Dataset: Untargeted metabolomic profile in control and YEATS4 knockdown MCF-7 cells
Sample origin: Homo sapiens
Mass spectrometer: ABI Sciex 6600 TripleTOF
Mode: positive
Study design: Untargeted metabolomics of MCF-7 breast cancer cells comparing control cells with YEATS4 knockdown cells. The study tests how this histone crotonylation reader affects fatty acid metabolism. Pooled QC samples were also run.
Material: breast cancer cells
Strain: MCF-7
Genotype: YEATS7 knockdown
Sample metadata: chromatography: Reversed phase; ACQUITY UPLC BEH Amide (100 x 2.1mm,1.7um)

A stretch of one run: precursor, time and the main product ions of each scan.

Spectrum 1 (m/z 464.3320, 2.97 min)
Ion m/z: 44.051,46.067,62.063,82.898,104.111,109.080,123.119,128.084,140.979,149.060,166.864,184.079,205.796,239.237,282.295,313.286,343.026,431.106
int: 10,3,6,6,3,3,3,3,3,3,3,3,3,6,13,100,13,6

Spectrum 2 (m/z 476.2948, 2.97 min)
Ion m/z: 313.288,335.267,353.284,415.244,417.208,433.248
int: 12,7,5,12,5,100

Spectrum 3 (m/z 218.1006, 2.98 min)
Ion m/z: 54.987,98.979,118.066,130.071,145.079,146.066,147.059,157.082,173.077
int: 3,5,7,3,100,5,14,5,3

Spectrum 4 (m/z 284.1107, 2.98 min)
Ion m/z: 119.042,136.065,145.080,148.068,176.061,266.104
int: 4,100,4,4,3,5

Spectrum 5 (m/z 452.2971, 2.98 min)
Ion m/z: 44.050,62.063,155.016,237.226,280.279,311.271
int: 37,10,5,3,10,100

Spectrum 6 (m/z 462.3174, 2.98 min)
Ion m/z: 43.044,44.052,62.061,73.049,93.073,99.085,147.069,155.022,172.018,173.016,185.049,198.058,237.231,280.277,311.271,341.035,391.241,419.240
int: 5,52,5,5,10,5,5,10,5,5,5,5,10,15,100,32,10,10

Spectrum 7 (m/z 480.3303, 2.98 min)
Ion m/z: 44.051,62.062,308.313,339.306
int: 48,9,6,100

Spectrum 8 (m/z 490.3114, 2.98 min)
Ion m/z: 60.081,86.101,104.111,146.988,285.263,308.315,339.306,429.185,431.232,447.266,490.314
int: 4,6,66,4,4,5,100,15,76,4,17

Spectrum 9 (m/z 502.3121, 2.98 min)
Ion m/z: 120.970,339.301,431.234,441.255,459.270,502.317
int: 4,4,7,15,100,20

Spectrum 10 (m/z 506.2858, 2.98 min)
Ion m/z: 71.003,86.099,104.109,120.970,146.001,155.017,180.945,184.079,195.006,245.101,339.311,441.241,445.223,447.215,450.243,459.282,502.302,506.281
int: 6,12,92,12,6,6,6,6,6,6,12,24,12,42,12,100,24,30

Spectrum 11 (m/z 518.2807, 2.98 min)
Ion m/z: 104.111,136.070,161.977,202.087,268.116,444.227,457.227,459.276,475.239,518.276
int: 8,8,5,5,5,5,100,8,22,18

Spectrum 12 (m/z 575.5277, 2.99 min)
Ion m/z: 67.055,69.073,83.089,95.090,107.089,109.106,111.122,121.103,123.119,135.118,137.135,149.139,237.233,247.253,265.275,441.217,457.227,575.532
int: 6,4,6,6,4,6,4,6,4,4,4,4,11,4,6,4,12,100

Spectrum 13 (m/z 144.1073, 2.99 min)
Ion m/z: 43.019,44.023,45.034,45.901,47.067,50.019,55.055,56.060,57.025,58.980,62.913,64.008,70.073,72.084,75.947,83.865,111.004,117.063
int: 43,43,43,43,43,43,100,50,43,100,43,43,50,100,50,50,50,50

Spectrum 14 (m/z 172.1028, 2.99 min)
Ion m/z: 41.986,43.020,44.051,45.033,57.060,59.058,61.006,67.053,72.086,81.048,110.097,117.063,118.072,144.070,145.077,155.066,165.920,172.100
int: 21,21,50,21,25,75,25,50,50,25,25,25,50,25,100,25,25,25

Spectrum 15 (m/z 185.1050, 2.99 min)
Ion m/z: 58.070,58.981,82.071,102.974,110.067
int: 7,5,49,11,100

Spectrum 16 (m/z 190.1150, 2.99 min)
Ion m/z: 45.033,55.055,72.082,144.105
int: 6,8,100,3

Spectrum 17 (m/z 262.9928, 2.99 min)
Ion m/z: 59.048,98.986,104.051,104.999,115.027,122.073,127.069,141.857,148.075,149.087,161.115,178.077,184.108,191.060,199.096,219.072,232.090,233.082
int: 20,20,20,40,20,20,20,20,20,20,20,20,20,40,20,20,100,20

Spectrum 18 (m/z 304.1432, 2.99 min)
Ion m/z: 69.068,72.081,88.075,91.049,104.992,109.073,111.096,113.064,122.057,136.064,147.061,153.071,154.077,155.091,167.088,188.084,286.138,304.144
int: 25,25,25,25,50,25,25,50,25,25,25,50,100,50,50,50,50,50

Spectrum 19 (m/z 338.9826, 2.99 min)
Ion m/z: 67.059,98.979,136.064,149.137,160.908,212.970,214.952,221.203,222.004,223.050,223.964,224.198,239.081,256.979,274.990,280.183,311.294,320.981
int: 6,43,6,6,6,6,6,5,5,5,5,5,6,100,12,6,6,6

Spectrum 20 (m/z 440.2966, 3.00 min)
Ion m/z: 44.051,54.992,59.052,62.062,87.027,98.975,104.107,155.019,184.077,229.066,234.079,243.216,256.986,268.273,299.274,307.770,321.183,364.329
int: 70,14,14,28,28,14,14,14,14,14,14,14,28,14,100,14,14,14

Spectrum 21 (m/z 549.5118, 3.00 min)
Ion m/z: 50.913,57.073,69.074,81.074,83.087,85.103,95.089,97.103,109.104,121.106,125.138,135.123,191.184,219.218,237.231,239.250,299.274,549.518
int: 3,3,6,9,6,9,6,9,9,6,6,9,6,6,9,6,6,100

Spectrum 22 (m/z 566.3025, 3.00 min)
Ion m/z: 47.017,71.065,86.098,104.111,191.062,310.124,332.204,333.974,351.029,379.046,391.175,447.191,450.255,460.234,505.188,506.285,548.448,549.512
int: 14,14,14,68,14,14,14,14,14,14,14,14,27,14,27,54,27,100

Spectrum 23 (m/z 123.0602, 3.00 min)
Ion m/z: 40.021,41.027,42.034,46.021,48.957,51.027,53.042,56.997,78.036,79.043,80.052,81.053,82.057,94.046,96.045,102.040,106.034,107.068
int: 4,12,31,3,3,3,12,3,64,4,100,4,12,4,8,4,8,4

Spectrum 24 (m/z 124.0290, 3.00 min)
Ion m/z: 42.035,78.035,79.041,80.052,81.054,83.001,111.008
int: 100,3,3,6,8,12,3

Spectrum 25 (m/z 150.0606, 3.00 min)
Ion m/z: 40.973,44.050,53.043,55.030,61.009,65.043,66.046,67.055,77.041,93.057,94.067,105.075,106.047,114.096,122.062,123.044,127.949,148.042
int: 25,25,75,25,25,25,25,50,50,25,100,25,25,25,50,25,25,25

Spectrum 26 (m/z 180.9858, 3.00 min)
Ion m/z: 54.988,71.953,98.977
int: 10,4,100

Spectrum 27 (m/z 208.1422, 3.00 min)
Ion m/z: 54.988,57.035,58.068,59.050,60.082,71.955,79.057,84.995,97.052,98.977,103.055,107.051,113.004,131.050,165.119,178.131,192.147,193.150
int: 5,5,11,5,11,5,11,5,5,100,64,36,5,17,5,8,14,24

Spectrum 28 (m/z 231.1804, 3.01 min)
Ion m/z: 44.052,69.074,72.082,76.934,86.099,98.977,103.059,107.054,111.105,118.083,122.076,130.008,130.894,131.053,140.043,171.058,174.119,208.176
int: 6,6,6,6,100,6,13,6,6,6,6,6,6,6,6,6,6,13

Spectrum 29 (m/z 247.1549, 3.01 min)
Ion m/z: 60.082,91.054,115.060,117.072,118.069,136.068,142.074,143.076,144.083,146.065,170.064,188.080
int: 44,4,4,9,34,6,4,5,21,100,10,38

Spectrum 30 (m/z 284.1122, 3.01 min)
Ion m/z: 136.064,146.064,148.066,266.095
int: 100,4,8,6
